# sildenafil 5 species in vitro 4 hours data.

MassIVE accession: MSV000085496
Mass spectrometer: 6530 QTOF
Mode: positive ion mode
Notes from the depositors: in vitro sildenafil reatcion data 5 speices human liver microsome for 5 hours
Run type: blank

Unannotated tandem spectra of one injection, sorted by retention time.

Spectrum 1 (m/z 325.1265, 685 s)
109.038 196
116.973 442
123.075 579
134.894 196
134.958 396
134.995 57
136.115 49
140.949 400
146.100 147
154.904 228
159.133 57
168.898 57
176.886 221
180.855 60
180.934 81
184.890 89
189.029 138
195.803 49
202.912 462
203.088 57
205.767 999
205.937 81
206.841 49
220.901 295
220.945 81
232.874 106
260.991 52
284.167 48

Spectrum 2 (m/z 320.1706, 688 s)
100.046 999
101.050 383
122.095 142
123.148 71
128.874 106
139.921 59
147.067 72
156.809 35
165.840 53
173.904 200
176.123 124
194.093 30
202.902 534
202.981 53
220.909 190
230.093 77
251.777 41
256.803 140
277.102 30

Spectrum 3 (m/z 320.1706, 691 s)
100.048 999
100.117 75
102.062 84
111.078 150
111.889 214
118.912 176
125.056 290
132.921 270
157.063 266
178.050 84
178.103 57
197.856 62
202.895 207
215.064 84
238.726 47
240.823 490
262.878 67
279.142 67
287.308 52

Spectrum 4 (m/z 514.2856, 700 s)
100.045 999
117.057 76
140.065 120
148.988 38
161.135 349
181.068 63
194.172 33
223.934 234
249.885 48
260.993 102
268.223 32
278.130 32
280.201 35
293.841 38
317.792 32
329.258 103
346.204 235
416.915 233
424.803 52
437.237 101
443.201 34
454.217 32
482.296 45

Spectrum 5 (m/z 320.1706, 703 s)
100.047 999
112.110 231
114.980 26
125.030 174
125.057 376
128.010 84
132.999 58
141.040 256
147.991 87
148.033 37
152.898 62
159.897 273
159.979 31
184.896 119
198.128 89
198.955 32
202.910 307
203.067 48
215.867 125
222.816 32
246.204 31
253.195 26
273.076 32
318.171 51
318.205 40

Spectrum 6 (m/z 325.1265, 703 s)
105.868 39
113.977 119
120.948 102
141.053 41
148.841 39
191.892 205
200.915 109
202.912 999
210.963 292
221.100 72
222.913 104
233.978 42
234.052 47
240.800 39
246.808 86
256.001 39
266.760 62
282.889 106
284.100 48
298.372 40
316.854 39
323.110 39

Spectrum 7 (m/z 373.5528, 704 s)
108.046 322
109.049 81
116.057 26
118.848 47
122.062 72
134.868 44
136.062 999
136.159 26
136.926 82
137.063 204
148.035 71
158.893 42
160.069 95
163.038 56
167.906 255
167.956 36
199.127 23
204.070 119
222.076 42
222.104 25
225.135 272
244.867 69
274.839 185
280.884 72
282.886 44
284.024 159
286.776 48
293.113 132

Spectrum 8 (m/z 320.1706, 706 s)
100.046 820
101.053 98
108.142 53
124.071 53
125.055 999
134.910 243
135.016 724
144.913 118
184.899 331
185.087 74
188.923 86
198.974 55
202.902 314
216.804 83
220.919 125
240.850 344
262.930 80
266.270 55
267.166 62
283.272 107

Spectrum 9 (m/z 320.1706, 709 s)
100.048 999
100.118 47
140.051 111
144.062 194
146.920 54
160.960 99
162.818 246
162.910 44
168.051 44
178.218 46
180.211 53
181.826 63
184.906 509
201.136 45
202.915 124
203.071 45
218.094 288
220.904 54
253.042 53
272.753 53
281.011 46

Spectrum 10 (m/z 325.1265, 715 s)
114.942 280
120.833 40
121.850 38
138.973 47
139.946 241
160.886 205
160.962 56
170.965 159
176.882 311
202.825 161
202.906 374
214.824 162
220.919 999
223.747 53
224.099 246
244.867 175
246.872 247
263.181 65
292.821 167
308.000 38

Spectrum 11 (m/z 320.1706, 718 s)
100.046 999
113.048 121
120.073 51
125.057 688
127.037 470
127.080 70
128.962 372
132.051 482
132.903 92
153.056 303
166.046 51
174.900 61
180.924 193
182.914 158
183.895 90
184.890 311
198.891 534
198.924 261
202.902 370
220.918 492
225.866 82
254.839 260
284.235 60

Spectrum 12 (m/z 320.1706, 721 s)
100.048 199
100.922 155
100.946 80
101.047 153
105.033 146
125.055 999
125.158 38
141.837 45
145.010 422
145.149 204
149.010 90
155.038 66
202.905 179
210.882 52
215.971 38
232.176 67
259.208 91

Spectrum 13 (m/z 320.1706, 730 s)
100.047 999
100.872 121
100.938 48
101.054 700
101.094 180
123.009 47
131.060 40
134.894 42
152.908 200
153.912 453
160.953 240
171.871 40
171.924 95
172.911 58
184.901 387
194.996 148
202.906 466
210.031 40
212.854 180
232.866 313
255.856 42
260.047 39
273.822 47

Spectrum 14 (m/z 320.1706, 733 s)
100.047 999
101.076 53
109.028 111
109.096 248
112.961 267
125.060 241
132.045 160
149.856 36
150.838 67
169.934 336
169.998 30
171.002 30
175.819 30
202.908 319
236.826 30
256.817 59
298.746 31
314.267 75

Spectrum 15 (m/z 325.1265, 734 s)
120.957 92
123.079 279
123.133 46
152.042 443
160.908 327
202.906 999
203.169 56
204.042 119
220.913 90
247.129 92
262.879 72

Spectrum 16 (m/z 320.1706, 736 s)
100.045 408
114.955 42
116.965 281
124.998 49
125.056 112
140.953 104
150.905 215
150.969 69
152.896 296
171.069 84
172.090 37
172.929 51
176.227 44
186.911 188
195.074 363
197.876 50
202.905 999
214.861 317
218.018 79
220.916 197
223.942 78
232.870 119
244.085 330
274.825 119
279.944 134
297.008 43
312.801 42

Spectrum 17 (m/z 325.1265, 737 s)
102.936 97
114.887 47
134.892 73
136.957 46
137.090 102
154.970 78
155.019 39
159.047 193
159.117 67
179.810 31
182.912 266
182.970 62
184.894 81
188.913 91
193.057 61
194.964 360
198.102 31
202.914 999
203.082 41
204.894 107
214.848 105
232.866 173
237.930 31
246.871 103
307.076 764
307.217 36
307.290 72
314.027 36

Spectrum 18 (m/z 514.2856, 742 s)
100.047 999
120.080 108
120.131 60
123.071 75
124.001 58
131.959 52
133.083 468
143.070 285
190.166 117
198.836 51
208.863 50
234.076 51
237.172 60
240.276 50
291.861 92
302.810 144
318.891 95
318.987 76
324.914 59
326.288 51
352.822 58
362.830 200
367.010 193
396.004 67
425.686 97
458.252 58
474.162 53
498.970 58

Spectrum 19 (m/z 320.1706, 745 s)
100.053 999
100.935 48
101.011 52
101.048 280
108.040 77
113.058 143
113.964 207
125.061 427
125.156 60
143.033 52
145.088 94
150.974 302
175.904 493
178.885 375
184.896 797
198.925 316
200.916 85
202.912 355
221.112 168
222.922 122
227.046 60
230.868 181
254.245 52
293.948 60

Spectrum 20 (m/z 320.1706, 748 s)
100.046 999
100.133 26
100.920 25
102.900 102
114.957 125
125.058 121
129.066 69
130.911 51
137.018 34
137.059 182
137.113 21
141.060 74
150.853 21
158.870 56
182.903 108
188.146 22
197.851 25
201.159 38
202.908 269
202.965 29
220.929 83
316.070 25

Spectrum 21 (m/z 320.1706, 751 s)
100.047 999
100.114 42
101.047 201
110.061 52
111.042 81
123.058 30
124.990 260
125.043 35
129.877 276
140.082 284
160.901 150
169.046 63
169.069 35
171.001 92
172.078 257
180.978 134
184.904 203
199.959 40
200.924 144
201.955 35
202.904 464
210.829 40
213.154 30
221.160 42
245.737 29
257.753 30
298.204 36

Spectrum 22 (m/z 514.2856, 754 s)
100.048 999
115.141 55
117.049 160
125.056 177
133.086 265
137.112 50
197.063 59
219.866 50
220.918 149
235.060 50
237.116 308
244.053 69
251.750 59
284.873 61
297.063 66
300.343 70
309.358 59
377.698 50
378.819 169
381.826 147
390.798 104
415.922 60
424.889 50
433.451 59
461.542 59
490.781 60
506.723 68
512.299 55

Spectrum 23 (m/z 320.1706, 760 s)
100.048 999
101.075 57
102.065 122
102.132 49
102.937 58
103.129 49
103.954 316
103.996 51
114.146 41
122.936 129
122.961 85
136.943 82
140.951 473
184.896 765
202.911 196
206.840 42
215.896 50
216.989 42
217.094 101
220.921 65
231.882 75
241.049 41
241.202 58
244.878 41
256.812 77

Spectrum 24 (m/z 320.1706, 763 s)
100.045 999
100.103 82
106.994 147
118.083 415
119.083 162
122.002 92
124.065 68
135.088 71
144.921 80
156.093 148
156.136 114
168.922 92
180.834 69
191.082 91
195.845 58
198.931 216
201.947 68
202.904 830
205.043 273
205.077 106
205.134 59
212.862 590
233.142 70
238.009 69
246.877 60
251.224 68
266.895 79
289.929 68

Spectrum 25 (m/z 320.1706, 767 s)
100.044 999
101.049 861
122.944 268
152.911 116
162.822 107
162.903 49
168.922 109
168.950 67
182.864 42
199.256 107
202.910 257
202.965 50
207.212 41
209.927 546
210.013 100
210.181 58
218.866 59
220.915 396
224.861 41
245.165 644
245.282 50
282.260 50

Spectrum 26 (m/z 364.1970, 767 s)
108.042 368
117.843 54
120.034 62
122.982 49
125.057 130
125.113 39
134.898 51
142.185 40
214.859 349
232.868 999
236.738 41
262.906 41
276.846 60
278.818 85
287.951 112
303.882 126
310.729 33
335.693 218
335.749 80

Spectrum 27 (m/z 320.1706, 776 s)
100.044 999
100.071 209
101.054 83
102.052 548
107.856 80
119.068 200
122.936 287
152.900 532
163.023 141
163.054 95
169.933 60
196.897 162
198.923 490
202.904 219
202.982 60
212.866 247
213.841 391
213.876 122
220.912 102
234.897 132
245.836 70
246.968 60
249.946 60
254.017 80
256.819 142
269.191 61
283.934 52
286.141 91

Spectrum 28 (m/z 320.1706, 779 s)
100.045 999
106.020 57
118.920 137
125.062 235
134.960 323
144.931 250
144.956 132
158.911 232
159.068 66
164.940 608
166.066 57
172.083 319
200.914 231
202.909 878
212.848 317
213.016 60
220.164 66
231.006 67
232.865 171
234.834 59
240.196 77
249.131 57
254.282 81

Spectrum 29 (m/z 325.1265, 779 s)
114.947 102
160.906 247
162.870 259
169.924 466
170.800 87
184.897 999
184.976 119
186.950 377
202.909 579
204.004 76
211.863 225
211.922 78
218.931 285
220.932 218
225.856 116
230.180 73
238.877 130
240.951 90
253.098 76
259.272 72
277.034 362
277.108 117

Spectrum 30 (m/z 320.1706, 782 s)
100.050 999
100.123 49
100.923 105
101.054 528
127.042 175
127.068 74
128.873 125
133.025 158
133.065 61
137.099 108
137.124 66
152.071 74
154.006 62
159.933 159
160.900 346
161.049 73
169.052 220
177.829 51
178.231 61
180.101 375
184.906 165
202.900 214
203.962 140
226.866 233
245.037 83
292.869 60
305.238 105
311.921 124

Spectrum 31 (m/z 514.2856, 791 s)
100.046 999
122.045 55
187.109 137
248.978 46
270.105 412
276.808 135
282.059 271
287.992 54
294.205 126
302.904 103
312.188 235
312.228 138
338.214 64
344.007 45
344.772 45
360.899 136
364.759 72
392.163 45
426.212 234
427.785 46
494.782 100
494.922 46

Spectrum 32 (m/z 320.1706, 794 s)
100.047 999
100.117 53
125.062 158
127.938 55
137.836 64
139.049 64
145.087 95
160.922 95
165.131 55
171.036 350
184.888 64
193.869 56
197.168 64
198.930 534
202.894 300
217.869 66
220.921 431
230.119 53
238.964 63
272.242 63
275.122 85
276.091 74
277.060 65
280.992 63

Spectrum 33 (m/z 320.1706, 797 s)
100.045 999
101.054 68
101.106 33
114.993 57
115.015 60
119.952 85
123.899 28
125.061 301
132.982 179
136.924 256
140.957 84
152.898 106
170.958 162
178.157 28
182.922 90
184.900 192
195.964 24
198.902 44
202.914 270
203.019 20
220.887 99
254.897 41
262.861 178
276.148 118
282.271 21

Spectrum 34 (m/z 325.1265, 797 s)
113.962 391
114.022 102
114.996 215
124.937 234
134.894 124
134.918 144
137.001 302
138.962 550
140.959 157
154.896 248
159.891 574
160.905 370
164.056 102
170.862 221
184.895 455
194.875 999
195.012 157
202.908 268
215.934 600
216.099 70
220.776 234
220.916 546
220.957 157
226.874 227
259.064 413
264.880 503
289.993 903
312.083 79

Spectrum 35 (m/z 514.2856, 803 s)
100.045 102
100.100 73
136.065 999
136.142 150
140.067 175
144.934 298
159.140 94
165.052 868
165.202 78
170.028 95
189.038 64
239.257 53
255.267 55
263.068 346
279.066 64
290.955 148
304.160 650
308.694 64
315.368 74
380.290 684
380.371 55
381.088 126
413.101 53
414.744 104
429.824 53
442.412 115
478.795 64
487.844 63

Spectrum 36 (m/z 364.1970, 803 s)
111.864 46
123.042 428
123.078 185
124.935 294
129.826 78
136.061 350
138.064 314
154.920 153
195.099 74
196.895 101
201.160 74
212.127 66
214.859 999
232.871 55
247.850 120
258.154 218
263.901 386
274.917 212
279.889 47
302.839 138
334.047 147

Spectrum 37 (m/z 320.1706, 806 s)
100.048 999
100.860 33
110.082 82
113.979 85
116.957 28
123.069 110
125.057 253
125.972 37
146.909 421
158.089 32
158.994 111
160.916 81
162.094 408
162.155 90
167.835 32
174.910 167
179.842 31
182.060 94
184.922 168
199.089 129
202.909 696
214.116 32
220.917 495
220.972 47
236.785 28
256.823 127
256.906 42
279.968 34

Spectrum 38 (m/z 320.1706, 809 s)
100.046 999
107.084 273
113.909 56
121.954 590
123.010 348
125.060 537
139.057 137
167.859 527
174.010 411
174.068 64
175.158 128
196.959 74
203.237 88
214.853 220
219.019 387
219.061 126
220.909 539
221.040 73
225.896 453
244.893 147
248.099 208
250.806 64
251.142 63
272.112 67
275.805 84
278.005 73
284.122 79
284.834 188

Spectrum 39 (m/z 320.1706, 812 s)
100.047 999
100.100 25
104.922 25
121.086 261
137.951 25
155.900 45
184.894 152
189.056 187
198.922 86
202.909 436
204.860 61
214.871 40
215.868 218
222.876 183
265.969 30
313.147 32

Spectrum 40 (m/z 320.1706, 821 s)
100.047 999
104.945 36
106.994 98
130.077 85
138.968 72
140.916 90
146.974 30
152.909 223
175.114 66
184.892 385
198.928 88
201.134 42
202.909 617
212.881 56
217.092 30
220.921 146
221.108 62
240.858 40
270.176 31
272.037 37
276.779 319
281.906 31
294.276 43
300.743 122
300.847 30
316.169 37

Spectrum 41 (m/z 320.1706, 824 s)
100.038 112
100.968 69
104.940 337
106.927 297
114.950 66
117.053 87
118.083 278
120.974 64
121.068 91
122.958 109
125.057 483
132.987 94
136.135 65
149.170 83
168.895 76
202.907 999
206.918 140
210.081 74
220.900 116
220.933 57
224.106 119
228.117 64
255.095 355
255.172 58
257.826 110
268.016 65
269.807 686
280.048 142

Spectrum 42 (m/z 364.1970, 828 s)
136.062 284
137.991 66
142.076 95
151.902 435
151.958 47
152.904 181
167.987 271
172.933 386
191.090 57
197.860 236
199.878 47
213.865 48
214.857 999
215.057 61
215.881 276
221.849 58
232.874 622
242.833 356
250.919 252
256.840 219
258.838 170
261.933 57
306.115 69
311.838 57
332.814 48
335.880 47
337.651 51

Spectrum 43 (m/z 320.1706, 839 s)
100.041 999
100.111 123
101.049 744
104.940 161
118.088 810
118.117 213
122.069 223
122.966 168
125.053 181
135.959 737
136.113 70
136.927 429
156.828 116
156.859 78
160.084 466
176.965 124
183.113 148
184.902 503
188.905 277
191.203 78
193.843 125
198.930 415
202.908 732
231.144 89
240.899 423
243.886 124
263.102 234
274.046 138

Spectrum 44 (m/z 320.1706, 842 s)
100.049 999
100.948 78
101.050 233
109.028 266
109.122 37
111.127 27
112.107 148
123.050 45
123.072 31
128.965 62
141.042 21
144.021 28
144.911 212
146.937 100
148.888 166
152.904 173
176.214 28
202.917 213
214.862 313
215.042 21
228.156 20
229.208 23
254.749 69
256.825 137
281.859 40

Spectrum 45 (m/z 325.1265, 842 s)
105.131 78
108.116 999
112.876 77
112.932 63
113.978 87
116.973 572
126.876 223
128.874 116
132.903 67
152.060 131
157.105 203
162.894 88
177.226 53
193.123 174
194.067 277
194.133 117
202.910 349
206.904 280
214.862 95
214.879 96
231.075 263
253.315 53
265.969 53
283.213 369
300.363 53
303.137 95
309.892 63
319.682 85

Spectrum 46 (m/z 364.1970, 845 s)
108.043 356
119.887 45
133.104 135
136.063 453
151.954 255
152.008 71
177.798 45
185.810 46
187.112 163
193.064 76
199.147 615
214.852 979
226.960 53
232.879 999
232.939 65
240.075 144
252.241 62
253.761 45
255.141 63
264.165 134
302.072 45
328.276 45
342.215 54
344.305 45
344.996 45

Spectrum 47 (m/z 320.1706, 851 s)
100.047 999
101.047 260
103.014 432
114.945 270
123.051 118
123.085 187
130.877 43
137.090 221
145.100 155
156.029 187
156.050 138
160.957 376
164.882 49
169.865 114
169.896 98
172.879 66
184.892 189
186.091 179
199.922 172
199.959 97
201.913 108
245.863 49
258.887 180
276.886 244
288.818 49
297.064 258
308.147 268
310.056 69

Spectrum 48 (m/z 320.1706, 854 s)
100.000 105
100.050 999
103.915 32
105.009 177
148.841 70
151.190 28
177.092 32
187.994 157
196.021 27
197.231 32
202.911 269
208.895 28
210.206 32
224.923 73
232.286 32
234.937 32
251.768 32
273.737 33
315.988 32

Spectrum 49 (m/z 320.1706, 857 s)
100.047 999
100.094 65
108.084 124
108.130 43
116.989 505
121.087 199
140.945 43
153.955 59
171.044 99
183.797 30
188.891 250
198.935 84
202.910 178
208.967 85
213.087 48
214.856 131
214.908 45
214.936 33
215.863 108
220.921 97
244.921 38
248.169 52
274.214 95
300.016 32

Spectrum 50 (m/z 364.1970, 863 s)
100.047 149
122.099 239
134.888 92
134.967 36
139.002 149
142.868 49
152.901 999
154.919 63
172.068 49
174.870 306
186.951 42
199.157 38
205.979 87
212.252 42
214.857 344
214.972 71
215.869 375
220.881 59
220.916 232
259.806 36
298.858 38
306.112 71
312.691 37
329.927 36
331.237 36
339.167 37
343.169 42
361.816 38

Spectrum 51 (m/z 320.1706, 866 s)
100.045 999
100.093 23
106.949 215
118.913 140
123.076 173
125.052 155
139.975 35
140.956 278
141.095 22
146.877 26
152.910 49
160.907 88
161.192 23
172.063 61
176.131 32
180.023 22
190.975 70
202.912 175
214.857 326
215.867 250
225.076 26
243.973 31
262.935 23
